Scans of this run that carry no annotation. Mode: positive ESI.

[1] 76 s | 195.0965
(116.928,1.00)
(122.949,0.46)
(132.928,0.36)
(134.939,0.31)
(140.960,0.34)
(156.934,0.43)
(156.958,0.32)
(170.919,0.30)
(178.934,0.38)
(190.946,0.32)

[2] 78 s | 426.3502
(133.048,0.43)
(149.042,1.00)
(162.926,0.35)
(167.053,0.44)
(185.041,0.30)
(208.073,0.30)
(308.902,0.41)
(310.906,0.44)
(372.358,0.29)
(379.850,0.31)

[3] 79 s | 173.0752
(115.033,0.21)
(133.009,0.26)
(133.976,0.48)
(134.951,0.26)
(135.942,0.26)
(138.948,0.53)
(152.947,0.31)
(156.958,1.00)
(163.959,0.43)
(165.008,0.22)

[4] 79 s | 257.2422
(164.921,0.45)
(190.037,0.48)
(200.923,1.00)
(207.055,0.46)
(208.935,0.73)
(216.945,0.49)
(234.936,0.93)
(236.945,0.76)
(238.944,0.60)
(254.945,0.48)

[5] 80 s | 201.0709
(115.959,0.27)
(116.933,0.19)
(120.948,0.26)
(122.945,0.64)
(140.957,1.00)
(158.968,0.43)
(160.963,0.25)
(168.960,0.20)
(174.977,0.27)
(176.974,0.23)

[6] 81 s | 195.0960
(97.990,0.48)
(103.998,0.40)
(134.940,0.62)
(136.963,0.45)
(140.955,1.00)
(144.958,0.43)
(153.941,0.42)
(156.959,0.87)
(158.965,0.81)
(170.964,0.54)

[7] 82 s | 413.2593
(197.897,0.66)
(274.882,0.63)
(301.138,0.59)
(314.843,0.61)
(316.839,1.00)
(334.859,0.71)
(341.420,0.59)
(352.862,0.63)
(359.869,0.66)
(370.875,0.84)

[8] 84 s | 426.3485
(133.048,0.86)
(149.040,1.00)
(150.045,0.43)
(239.917,0.38)
(258.996,0.37)
(315.149,0.42)
(377.166,0.40)
(379.125,0.36)
(386.857,0.55)
(404.334,0.42)

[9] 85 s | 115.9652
(110.975,1.00)
(111.976,0.55)

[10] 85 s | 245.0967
(117.926,0.59)
(130.960,0.60)
(134.942,1.00)
(140.958,0.61)
(153.929,0.59)
(156.946,0.61)
(176.935,0.56)
(202.966,0.65)
(209.931,0.57)
(214.909,0.59)

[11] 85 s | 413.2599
(260.928,0.41)
(314.821,0.45)
(316.853,0.57)
(321.883,0.40)
(335.858,0.41)
(340.843,0.46)
(346.021,0.41)
(350.869,0.39)
(352.865,0.50)
(370.874,1.00)

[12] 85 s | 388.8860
(149.018,1.00)
(248.008,0.57)
(260.909,0.51)
(273.991,0.50)
(280.924,0.52)
(283.859,0.49)
(288.884,0.50)
(312.910,0.78)
(326.322,0.57)
(387.224,0.53)

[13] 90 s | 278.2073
(134.938,0.90)
(166.081,0.55)
(170.906,0.56)
(180.946,0.93)
(194.939,0.54)
(226.908,0.49)
(236.933,0.79)
(236.997,0.50)
(239.935,1.00)
(241.925,0.57)

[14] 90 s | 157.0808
(98.958,0.42)
(115.963,0.88)
(116.928,1.00)
(118.926,0.58)
(119.938,0.41)
(124.971,0.47)
(134.939,0.79)
(138.945,0.42)
(142.983,0.47)
(150.966,0.42)

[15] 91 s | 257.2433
(124.971,0.52)
(133.979,0.52)
(140.913,0.52)
(145.006,0.52)
(154.953,0.92)
(158.925,1.00)
(160.943,0.57)
(200.920,0.81)
(216.926,0.66)
(254.951,0.66)

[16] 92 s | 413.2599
(173.010,0.49)
(229.928,0.46)
(285.168,0.43)
(294.868,0.47)
(295.194,0.54)
(327.333,0.48)
(334.854,0.79)
(341.232,1.00)
(370.861,0.44)
(370.897,0.51)

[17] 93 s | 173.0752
(97.956,0.29)
(106.967,0.27)
(115.050,0.27)
(115.965,0.44)
(116.929,0.40)
(117.928,0.32)
(134.943,0.43)
(134.990,0.35)
(138.950,1.00)
(152.960,0.25)

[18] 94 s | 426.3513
(133.047,0.96)
(149.042,1.00)
(167.052,0.29)
(248.937,0.24)
(260.909,0.29)
(274.890,0.23)
(276.071,0.24)
(287.907,0.25)
(312.846,0.29)
(313.196,0.37)

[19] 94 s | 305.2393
(121.010,0.59)
(156.959,0.34)
(168.932,0.27)
(209.874,0.26)
(220.902,0.29)
(224.871,0.24)
(227.879,1.00)
(242.907,0.26)
(245.892,0.60)
(263.899,0.40)

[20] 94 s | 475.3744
(149.042,0.34)
(150.043,0.12)
(200.057,0.17)
(207.065,1.00)
(208.065,0.25)
(223.061,0.81)
(224.061,0.33)
(225.074,0.20)
(226.073,0.15)
(473.312,0.18)

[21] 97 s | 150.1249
(92.059,0.14)
(116.930,0.16)
(119.070,0.18)
(120.083,0.20)
(132.076,0.14)
(134.092,0.51)
(134.940,0.30)
(135.101,1.00)
(136.103,0.18)
(150.124,0.14)

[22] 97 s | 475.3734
(133.047,0.29)
(149.042,0.42)
(167.056,0.18)
(207.066,1.00)
(208.067,0.30)
(209.068,0.18)
(223.061,0.82)
(224.060,0.27)
(225.073,0.19)
(241.068,0.10)

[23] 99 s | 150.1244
(106.947,0.34)
(110.973,0.67)
(116.930,0.29)
(118.957,0.31)
(120.077,0.30)
(132.056,0.29)
(134.095,0.54)
(135.101,1.00)
(136.107,0.29)
(150.122,0.64)

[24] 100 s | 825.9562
(425.313,0.22)
(502.862,0.17)
(621.762,0.15)
(650.933,0.25)
(653.148,0.21)
(676.682,0.20)
(677.495,0.21)
(799.386,0.21)
(821.999,0.16)
(825.950,1.00)

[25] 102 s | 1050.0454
(129.049,1.00)
(130.076,0.14)
(608.735,0.11)
(679.257,0.13)
(778.835,0.10)
(782.784,0.11)
(783.168,0.18)
(911.527,0.09)
(943.969,0.10)
(1018.477,0.10)

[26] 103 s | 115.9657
(97.989,1.00)
(110.973,0.79)

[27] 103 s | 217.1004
(128.981,1.00)
(133.924,0.46)
(137.088,0.40)
(152.956,0.41)
(156.916,0.41)
(180.944,0.39)
(186.928,0.40)
(192.941,0.38)
(199.064,0.39)
(214.874,0.41)

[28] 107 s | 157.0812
(88.951,0.42)
(97.958,0.53)
(106.961,0.60)
(115.966,1.00)
(124.971,0.67)
(133.977,0.63)
(134.937,0.35)
(134.977,0.35)
(142.977,0.55)
(152.950,0.45)

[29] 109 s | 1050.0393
(113.069,0.11)
(129.049,1.00)
(130.056,0.19)
(132.908,0.14)
(526.661,0.13)
(646.761,0.10)
(738.797,0.17)
(811.263,0.12)
(824.798,0.11)
(825.839,0.12)

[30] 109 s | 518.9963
(274.905,0.52)
(327.881,0.61)
(387.835,0.59)
(391.051,0.56)
(395.978,0.49)
(424.976,0.54)
(433.702,0.57)
(451.492,0.73)
(480.472,0.56)
(498.489,1.00)

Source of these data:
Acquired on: maXis
Run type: blank
Study: CF sinusitis samples
Repository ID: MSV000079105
